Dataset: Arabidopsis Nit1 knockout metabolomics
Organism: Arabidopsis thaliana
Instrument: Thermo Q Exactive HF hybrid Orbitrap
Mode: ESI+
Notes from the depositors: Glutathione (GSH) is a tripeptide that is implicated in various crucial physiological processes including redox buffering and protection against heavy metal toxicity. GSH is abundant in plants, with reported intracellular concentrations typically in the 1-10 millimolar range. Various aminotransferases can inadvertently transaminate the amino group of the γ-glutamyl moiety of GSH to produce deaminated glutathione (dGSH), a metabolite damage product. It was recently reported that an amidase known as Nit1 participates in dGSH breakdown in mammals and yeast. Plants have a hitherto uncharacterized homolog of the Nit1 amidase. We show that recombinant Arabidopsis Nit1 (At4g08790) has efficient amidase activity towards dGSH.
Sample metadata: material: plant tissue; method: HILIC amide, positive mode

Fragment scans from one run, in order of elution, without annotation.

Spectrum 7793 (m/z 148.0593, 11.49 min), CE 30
55.055 <64>
63.007 <56>
82.065 <89>
84.044 <88>
89.022 <87>
103.038 <62>
120.898 <56>
131.001 <47>
148.060 <100>

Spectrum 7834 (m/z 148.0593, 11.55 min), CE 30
55.055 <43>
63.007 <28>
82.066 <26>
84.044 <56>
98.061 <28>
148.060 <100>

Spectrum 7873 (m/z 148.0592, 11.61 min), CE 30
55.055 <78>
55.982 <47>
82.065 <58>
88.909 <38>
89.022 <95>
98.060 <52>
148.059 <100>

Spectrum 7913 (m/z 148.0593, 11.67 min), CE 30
55.055 <59>
63.007 <35>
82.065 <66>
84.044 <37>
89.022 <71>
98.060 <33>
148.060 <100>

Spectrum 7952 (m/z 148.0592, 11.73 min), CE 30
55.055 <67>
63.007 <60>
82.065 <52>
84.044 <56>
89.022 <64>
103.038 <44>
130.051 <51>
148.060 <100>

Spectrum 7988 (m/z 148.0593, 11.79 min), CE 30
55.055 <97>
63.006 <86>
74.935 <51>
82.065 <61>
84.044 <100>
89.022 <63>
98.060 <58>
103.038 <70>
148.060 <95>

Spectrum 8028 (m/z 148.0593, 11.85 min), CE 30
55.055 <49>
63.007 <66>
74.057 <42>
84.044 <100>
103.038 <57>
148.060 <80>

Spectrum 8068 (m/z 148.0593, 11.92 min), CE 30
55.055 <47>
63.007 <38>
76.096 <24>
82.065 <33>
84.044 <52>
89.083 <27>
98.060 <26>
101.855 <23>
103.038 <49>
148.060 <100>

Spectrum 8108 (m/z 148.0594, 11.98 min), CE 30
55.055 <32>
63.007 <42>
81.953 <23>
82.065 <26>
84.044 <50>
102.055 <22>
148.059 <100>

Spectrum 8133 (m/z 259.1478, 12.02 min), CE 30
103.892 <11>
154.969 <100>
219.026 <23>
219.047 <15>

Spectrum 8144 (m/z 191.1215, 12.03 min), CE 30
71.038 <64>
79.909 <56>
105.963 <92>
124.039 <96>
146.063 <100>
165.189 <59>

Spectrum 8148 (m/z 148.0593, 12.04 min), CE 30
55.055 <69>
82.065 <61>
84.044 <100>
103.038 <100>
148.060 <88>

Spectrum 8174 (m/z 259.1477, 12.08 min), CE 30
51.369 <19>
88.330 <18>
91.455 <17>
107.961 <17>
154.969 <100>
155.262 <20>
217.322 <74>

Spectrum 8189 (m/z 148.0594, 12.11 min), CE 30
55.054 <28>
63.007 <28>
82.065 <37>
84.044 <100>
103.038 <41>
148.059 <57>

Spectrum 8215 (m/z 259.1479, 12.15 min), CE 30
51.174 <11>
53.622 <11>
68.870 <10>
89.543 <11>
104.353 <10>
154.969 <100>
171.432 <10>

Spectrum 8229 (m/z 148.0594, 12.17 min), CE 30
55.055 <34>
84.044 <98>
98.893 <23>
103.038 <27>
148.060 <100>

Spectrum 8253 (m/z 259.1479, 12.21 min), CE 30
146.060 <14>
154.969 <100>
220.860 <17>
220.881 <22>

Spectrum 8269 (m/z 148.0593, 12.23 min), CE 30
63.007 <38>
84.044 <100>
148.061 <52>

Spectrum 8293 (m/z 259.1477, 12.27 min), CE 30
77.360 <7>
154.969 <100>
218.665 <9>
218.687 <16>
242.136 <8>

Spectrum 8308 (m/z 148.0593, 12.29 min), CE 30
50.910 <49>
84.045 <100>
102.055 <65>
104.117 <49>
122.926 <41>
148.060 <87>

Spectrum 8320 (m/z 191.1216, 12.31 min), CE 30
67.054 <82>
105.963 <89>
109.101 <63>
123.081 <73>
124.039 <100>

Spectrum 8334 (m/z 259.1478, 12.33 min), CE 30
50.068 <11>
63.819 <11>
78.496 <10>
95.744 <11>
146.060 <14>
154.970 <100>
218.460 <22>
218.481 <14>

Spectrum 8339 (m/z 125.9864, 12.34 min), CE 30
52.024 <11>
84.960 <100>
99.039 <9>
102.970 <16>
108.045 <22>

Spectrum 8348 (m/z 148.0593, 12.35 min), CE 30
55.055 <53>
63.007 <40>
84.045 <100>
98.060 <29>
148.060 <59>

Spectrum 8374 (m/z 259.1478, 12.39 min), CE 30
50.478 <9>
53.390 <9>
66.049 <8>
106.832 <10>
146.060 <9>
154.969 <100>
218.328 <11>
218.351 <40>

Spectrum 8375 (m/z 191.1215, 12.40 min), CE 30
60.016 <44>
67.054 <64>
101.899 <46>
105.963 <62>
109.101 <62>
124.040 <81>
125.867 <56>
146.063 <100>

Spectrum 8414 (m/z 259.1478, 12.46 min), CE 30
62.982 <15>
109.804 <11>
154.969 <100>
199.101 <11>
218.337 <25>
218.359 <19>

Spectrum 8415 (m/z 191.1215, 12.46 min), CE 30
91.084 <58>
105.963 <83>
146.063 <100>

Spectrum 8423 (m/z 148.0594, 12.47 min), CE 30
63.007 <58>
67.893 <49>
82.065 <64>
84.044 <100>
148.060 <96>

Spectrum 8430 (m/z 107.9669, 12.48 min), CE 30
58.604 <39>
80.049 <100>
96.421 <43>
